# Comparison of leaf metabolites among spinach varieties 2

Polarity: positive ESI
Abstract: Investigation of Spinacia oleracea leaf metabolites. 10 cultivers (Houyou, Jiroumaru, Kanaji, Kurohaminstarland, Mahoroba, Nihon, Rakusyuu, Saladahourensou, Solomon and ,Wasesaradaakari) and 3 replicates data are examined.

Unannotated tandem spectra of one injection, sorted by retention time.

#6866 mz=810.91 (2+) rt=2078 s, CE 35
strong (>30%): 680.10 736.54
medium (5-30%): 665.86 666.63 681.03 722.74 727.64 737.40 788.10 793.17 1065.48 1164.51 1165.53 1221.52
weak (<5%): 308.21 456.22 728.53 794.02 801.68 994.43 1066.46 1222.63

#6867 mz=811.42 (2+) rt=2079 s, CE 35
strong (>30%): 680.14 736.73
medium (5-30%): 666.55 680.99 722.72 737.57 787.87 788.59 793.65 801.84 1065.52 1164.59 1165.58 1222.61
weak (<5%): 308.33 665.80 723.63 728.10 994.52 1066.52 1166.70 1221.63

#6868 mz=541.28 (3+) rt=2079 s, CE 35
strong (>30%): 736.85
medium (5-30%): 491.66 510.06
weak (<5%): 498.25 525.94 583.21 680.30

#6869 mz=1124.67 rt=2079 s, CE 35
strong (>30%): 1065.71 1066.65
medium (5-30%): 994.54 995.63 1105.70 1106.68
weak (<5%): 863.59 898.63 1037.67 1038.69 1095.65 1096.67

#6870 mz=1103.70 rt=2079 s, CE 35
strong (>30%): 486.29 665.33 666.29 667.36 1045.37 1085.55
medium (5-30%): 339.31 485.29 487.41 504.65 607.19 608.34 647.42 648.39 649.47 892.65 893.48 894.50 971.48 972.59 1044.43 1072.73

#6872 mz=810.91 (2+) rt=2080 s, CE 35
strong (>30%): 679.87 680.54 736.30 737.02
medium (5-30%): 308.23 665.85 666.55 722.58 787.90 788.62 793.21 994.49 1065.44 1164.56 1165.58 1221.63 1222.57
weak (<5%): 538.37 728.15 801.77 995.57 1066.44

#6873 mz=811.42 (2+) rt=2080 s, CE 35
strong (>30%): 680.18 736.32 737.09
medium (5-30%): 665.80 666.56 681.07 722.71 788.25 789.07 793.72 801.70 994.53 1065.53 1066.53 1164.63 1165.55 1221.61 1222.61
weak (<5%): 308.20 727.71 792.86 1166.54

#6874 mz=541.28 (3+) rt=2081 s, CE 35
strong (>30%): 736.77
medium (5-30%): 491.51 509.85 525.88 737.48
weak (<5%): 497.86 680.23

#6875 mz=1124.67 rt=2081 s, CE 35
strong (>30%): 1065.66 1066.65
medium (5-30%): 994.64 995.65 1105.67 1106.66
weak (<5%): 863.56 864.57 1037.66 1038.64 1095.65 1096.64

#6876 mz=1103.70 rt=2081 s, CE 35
strong (>30%): 649.39 665.34 666.38 667.43 1085.69
medium (5-30%): 339.23 485.30 486.38 487.28 505.11 608.40 609.34 647.35 648.38 892.43 893.30 894.18 972.43 990.55 1045.35 1075.28 1084.90

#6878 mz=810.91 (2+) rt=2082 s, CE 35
strong (>30%): 679.84 736.58
medium (5-30%): 666.12 680.53 722.39 723.06 737.45 787.83 788.46 793.26 1065.52 1164.50 1165.60 1221.50
weak (<5%): 308.25 727.74 793.93 801.45 994.42 995.54 1066.44 1222.58

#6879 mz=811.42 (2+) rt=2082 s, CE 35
strong (>30%): 680.20 736.40 737.04
medium (5-30%): 666.20 681.06 722.75 727.86 788.29 789.00 793.36 794.17 802.17 994.51 995.53 1065.57 1066.54 1164.56 1165.55 1166.56 1221.58 1222.58
weak (<5%): 308.28

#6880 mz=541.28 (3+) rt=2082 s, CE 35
strong (>30%): 736.77
medium (5-30%): 491.52 509.87 737.45
weak (<5%): 498.37 525.72 680.30

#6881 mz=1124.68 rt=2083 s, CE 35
strong (>30%): 1065.86 1066.70
medium (5-30%): 995.70 1105.89 1106.70
weak (<5%): 864.54 949.69 994.60 1038.71 1067.68 1096.67

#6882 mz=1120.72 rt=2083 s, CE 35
strong (>30%): 651.58 765.80 785.51 861.45 882.55 948.92 964.56 990.18 995.00 1025.87 1062.70 1093.74
medium (5-30%): 560.26 574.68 618.42 632.06 695.40 722.44 766.55 835.91 976.43 1010.47

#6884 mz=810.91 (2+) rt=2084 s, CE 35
strong (>30%): 680.07 736.62
medium (5-30%): 666.16 680.90 722.40 727.70 737.44 788.13 793.27 1065.48 1164.51 1165.65 1221.59
weak (<5%): 308.22 723.10 728.53 788.95 794.07 801.74 994.44 1066.56 1222.60

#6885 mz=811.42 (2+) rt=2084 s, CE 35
strong (>30%): 680.56 736.74 737.47
medium (5-30%): 666.21 679.84 722.79 723.45 788.29 789.11 793.88 802.05 1065.52 1066.58 1164.55 1165.53 1221.79 1222.67
weak (<5%): 727.72 728.46 793.15 995.43 1166.54

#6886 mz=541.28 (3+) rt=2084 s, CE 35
strong (>30%): 736.75
medium (5-30%): 491.55 509.82 525.95 737.45
weak (<5%): 498.40 583.37 680.30

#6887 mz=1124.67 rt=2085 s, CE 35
strong (>30%): 1065.67 1066.62
medium (5-30%): 994.58 995.65 1105.73 1106.67
weak (<5%): 864.58 1037.64 1038.69 1095.71 1096.73

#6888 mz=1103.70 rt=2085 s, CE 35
strong (>30%): 648.30 649.40 665.42 666.33 667.38 1045.51 1085.60
medium (5-30%): 339.21 485.29 486.20 487.24 515.29 607.40 608.34 647.37 877.07 892.18 893.27 894.35 972.52 1044.84 1075.65

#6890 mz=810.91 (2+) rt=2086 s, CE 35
strong (>30%): 736.60
medium (5-30%): 666.06 679.82 680.44 681.08 722.33 723.08 737.40 787.83 788.66 793.79 1065.46 1164.57 1165.58 1221.58 1222.61
weak (<5%): 308.29 555.29 727.73 792.80 994.44 1066.45

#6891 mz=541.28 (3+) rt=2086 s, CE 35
strong (>30%): 736.76
medium (5-30%): 491.54 510.01 525.90 680.31 737.46
weak (<5%): 497.71 582.93

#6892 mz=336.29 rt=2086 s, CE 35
strong (>30%): 277.30

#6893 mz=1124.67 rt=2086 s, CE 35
strong (>30%): 1065.66 1066.63
medium (5-30%): 995.66 1105.71 1106.71
weak (<5%): 864.61 994.57 1038.63 1096.68

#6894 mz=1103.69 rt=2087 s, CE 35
strong (>30%): 648.41 649.43 665.39 666.33 667.39 1085.73
medium (5-30%): 339.18 485.34 486.32 487.37 488.31 505.10 608.28 609.41 647.23 893.49 894.47 972.50 990.33 1045.40 1075.40 1084.58

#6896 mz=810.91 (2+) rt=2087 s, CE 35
strong (>30%): 680.06 736.33 737.05
medium (5-30%): 666.05 681.05 722.64 727.87 787.88 788.62 793.25 793.95 801.69 994.51 1065.41 1066.43 1164.49 1165.52 1221.55 1222.54
weak (<5%): 439.25 456.20 1166.53

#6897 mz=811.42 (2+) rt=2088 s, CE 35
strong (>30%): 680.14 736.38 737.03
medium (5-30%): 666.18 680.98 722.45 723.16 728.59 787.86 788.56 794.17 801.87 1066.49 1164.62 1165.58 1166.62 1222.55
weak (<5%): 727.64 793.26 1065.48 1221.54 1223.58

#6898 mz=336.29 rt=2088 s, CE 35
strong (>30%): 277.22

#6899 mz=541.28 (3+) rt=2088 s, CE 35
strong (>30%): 736.78
medium (5-30%): 491.54 509.83 525.80 737.47
weak (<5%): 482.23 498.10 582.91 680.44

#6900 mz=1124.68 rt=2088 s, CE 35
strong (>30%): 1065.67 1066.61
medium (5-30%): 994.66 995.72 1105.71 1106.68
weak (<5%): 863.49 1037.62 1038.61 1067.58 1095.67 1096.73

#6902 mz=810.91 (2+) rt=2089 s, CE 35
strong (>30%): 680.09 736.38 737.03 788.20
medium (5-30%): 308.24 665.84 666.58 680.96 722.65 793.34 801.71 994.39 1065.60 1164.52 1165.59 1221.57 1222.67
weak (<5%): 456.22 723.67 794.18 1066.52 1166.67

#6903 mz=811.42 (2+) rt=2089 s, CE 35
strong (>30%): 680.36 736.73
medium (5-30%): 666.19 722.52 723.17 737.55 788.60 793.43 794.04 801.77 1066.51 1164.53 1165.56 1222.66
weak (<5%): 308.23 666.98 727.76 728.55 787.84 1065.53 1166.62 1221.64

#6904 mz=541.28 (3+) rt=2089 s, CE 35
strong (>30%): 736.78
medium (5-30%): 491.59 509.88 737.44
weak (<5%): 498.00 526.12 583.22 680.15

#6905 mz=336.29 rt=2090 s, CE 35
strong (>30%): 277.25

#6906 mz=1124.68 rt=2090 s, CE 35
strong (>30%): 1065.65 1066.63
medium (5-30%): 995.60 1105.66 1106.66
weak (<5%): 994.60 1037.69 1038.62 1096.61

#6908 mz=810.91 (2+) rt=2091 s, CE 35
strong (>30%): 680.13 736.58
medium (5-30%): 665.83 666.53 722.58 737.47 788.15 793.20 1065.45 1066.49 1164.54 1165.53 1221.49 1222.61
weak (<5%): 308.18 680.94 727.79 793.99 801.31 801.93 994.51 1166.47

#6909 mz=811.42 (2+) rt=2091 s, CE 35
strong (>30%): 680.18 736.30 737.08
medium (5-30%): 666.21 680.98 723.11 788.26 789.17 793.80 801.90 1065.52 1066.53 1164.59 1165.59 1221.51 1222.62
weak (<5%): 308.21 722.47 727.81 994.45 995.47 1166.66

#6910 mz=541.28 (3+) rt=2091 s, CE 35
strong (>30%): 736.79
medium (5-30%): 491.53 509.91 525.68 680.18
weak (<5%): 482.19 497.74

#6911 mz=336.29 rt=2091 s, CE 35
strong (>30%): 277.26

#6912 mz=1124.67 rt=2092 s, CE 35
strong (>30%): 1065.64 1066.66
medium (5-30%): 994.64 995.68 1105.69 1106.66
weak (<5%): 863.51 1037.65 1038.75 1095.70 1096.71

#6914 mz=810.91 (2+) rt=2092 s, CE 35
strong (>30%): 680.08 736.60
medium (5-30%): 666.09 680.84 722.71 737.42 787.88 788.49 793.31 1065.43 1164.56 1165.55 1221.51
weak (<5%): 308.23 456.26 667.00 727.74 801.72 994.46 1066.39 1166.57 1222.55

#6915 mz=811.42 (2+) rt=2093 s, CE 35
strong (>30%): 680.15 736.72
medium (5-30%): 666.25 681.02 722.77 728.16 737.51 788.20 788.95 794.01 801.83 1065.55 1066.58 1164.56 1165.53 1221.56 1222.52
weak (<5%): 308.24 666.95 793.25 994.48 1166.58

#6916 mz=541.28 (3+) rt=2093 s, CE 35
strong (>30%): 736.81
medium (5-30%): 491.53 509.91 680.32 737.46
weak (<5%): 498.41 525.94

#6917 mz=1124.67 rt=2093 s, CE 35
strong (>30%): 1065.65 1066.65
medium (5-30%): 994.57 995.68 1105.70 1106.67
weak (<5%): 864.57 1037.69 1038.66 1095.62 1096.74

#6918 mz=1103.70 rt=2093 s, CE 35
strong (>30%): 486.33 665.32 666.29 667.44 1045.59 1085.60
medium (5-30%): 485.26 487.31 536.43 608.28 647.44 648.30 649.44 861.54 875.70 892.76 893.58 894.59 990.23 1044.86 1075.77
weak (<5%): 747.54

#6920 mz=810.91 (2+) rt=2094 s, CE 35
strong (>30%): 680.07 736.60
medium (5-30%): 665.89 666.59 680.98 722.39 723.13 737.48 788.20 793.15 1065.45 1164.53 1165.53 1221.65
weak (<5%): 308.20 439.25 727.63 794.07 801.63 994.40 1066.55 1222.61

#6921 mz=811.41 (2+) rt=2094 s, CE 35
strong (>30%): 680.51 736.70 737.47
medium (5-30%): 666.52 679.86 723.02 788.28 789.07 793.20 793.87 801.85 1065.49 1066.52 1164.56 1165.58 1166.59 1221.58 1222.58
weak (<5%): 665.81 728.59 802.57 995.46

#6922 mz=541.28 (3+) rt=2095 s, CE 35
strong (>30%): 736.78
medium (5-30%): 491.59 509.87 680.33 737.50
weak (<5%): 456.26 482.26 498.02 526.01

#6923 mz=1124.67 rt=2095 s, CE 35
strong (>30%): 1065.64 1066.62
medium (5-30%): 995.57 1105.65 1106.67
weak (<5%): 994.70 1038.68 1095.85 1096.69

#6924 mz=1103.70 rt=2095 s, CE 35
strong (>30%): 665.34 666.31 667.34 1045.39 1085.52
medium (5-30%): 339.25 485.46 486.45 487.41 608.44 633.45 648.36 649.36 893.41 894.47 972.53 990.47 1044.48
weak (<5%): 340.24 514.27 537.33 647.51

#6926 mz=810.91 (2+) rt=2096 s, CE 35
strong (>30%): 680.04 736.32 737.08
medium (5-30%): 308.32 666.05 680.93 722.63 727.38 787.88 788.63 793.10 794.08 801.72 994.66 1065.49 1066.46 1164.49 1165.53 1221.51 1222.56
weak (<5%): 728.23 1166.55

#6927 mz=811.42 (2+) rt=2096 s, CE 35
strong (>30%): 680.53 736.70 737.46
medium (5-30%): 666.27 679.81 722.53 723.14 787.88 788.60 793.29 794.06 1065.48 1066.52 1164.52 1165.56 1166.52 1222.60
weak (<5%): 727.85 728.49 801.84 994.49 1221.57

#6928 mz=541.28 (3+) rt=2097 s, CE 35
strong (>30%): 736.88
medium (5-30%): 491.59 509.85 526.04
weak (<5%): 498.05 680.34

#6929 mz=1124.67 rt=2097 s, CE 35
strong (>30%): 1065.68 1066.65
medium (5-30%): 994.63 995.64 1105.66 1106.67
weak (<5%): 863.51 1037.61 1038.64 1095.63 1096.61

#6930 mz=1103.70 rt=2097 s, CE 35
strong (>30%): 648.38 665.31 666.30 667.29 1045.49 1085.57
medium (5-30%): 339.29 485.31 486.33 487.29 608.24 633.44 647.27 649.43 747.20 893.46 894.37 971.55 972.54 1044.40 1075.63 1084.57

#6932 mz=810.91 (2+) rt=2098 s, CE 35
strong (>30%): 679.79 736.60
medium (5-30%): 666.12 680.47 722.58 737.47 788.12 793.22 1065.44 1164.48 1165.48 1221.62
weak (<5%): 308.19 538.34 723.48 727.76 793.88 801.69 994.46 1066.60 1166.66 1222.69

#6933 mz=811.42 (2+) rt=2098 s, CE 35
strong (>30%): 680.61 736.75 737.50
medium (5-30%): 665.93 666.67 679.85 723.12 728.23 788.45 794.05 1065.64 1066.61 1164.50 1165.55 1166.60 1222.54
weak (<5%): 722.35 793.31 801.68 802.36 995.53 1221.48

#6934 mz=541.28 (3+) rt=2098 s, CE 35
strong (>30%): 736.80
medium (5-30%): 491.52 509.79 525.81
weak (<5%): 497.96 583.25 680.30

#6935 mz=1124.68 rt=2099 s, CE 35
strong (>30%): 1065.69 1066.65
medium (5-30%): 994.64 995.65 1105.65 1106.68
weak (<5%): 863.55 1037.74 1038.72 1095.72 1096.77

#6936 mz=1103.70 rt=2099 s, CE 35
strong (>30%): 665.24 666.33 667.37 1045.36 1085.61
medium (5-30%): 339.25 485.28 486.27 487.43 607.42 608.40 609.24 647.39 648.39 649.35 892.48 893.39 894.44 971.58 990.48 1044.21 1084.58

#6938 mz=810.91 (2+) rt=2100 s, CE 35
strong (>30%): 736.59
medium (5-30%): 666.16 679.79 680.50 722.47 737.49 788.15 793.16 1065.51 1164.52 1165.49 1221.53
weak (<5%): 308.27 723.15 727.79 780.43 793.91 801.75 994.50 1066.56 1166.64 1222.58

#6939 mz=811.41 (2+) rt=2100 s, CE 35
strong (>30%): 680.25 736.33 737.06
medium (5-30%): 666.19 681.05 722.89 727.75 788.05 788.66 793.50 802.04 1065.52 1066.52 1164.54 1165.53 1166.56 1221.51 1222.59
weak (<5%): 728.58 738.03 994.43 995.48

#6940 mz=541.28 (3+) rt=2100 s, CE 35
strong (>30%): 736.77
medium (5-30%): 491.54 509.92 525.82 680.34 737.44
weak (<5%): 498.48
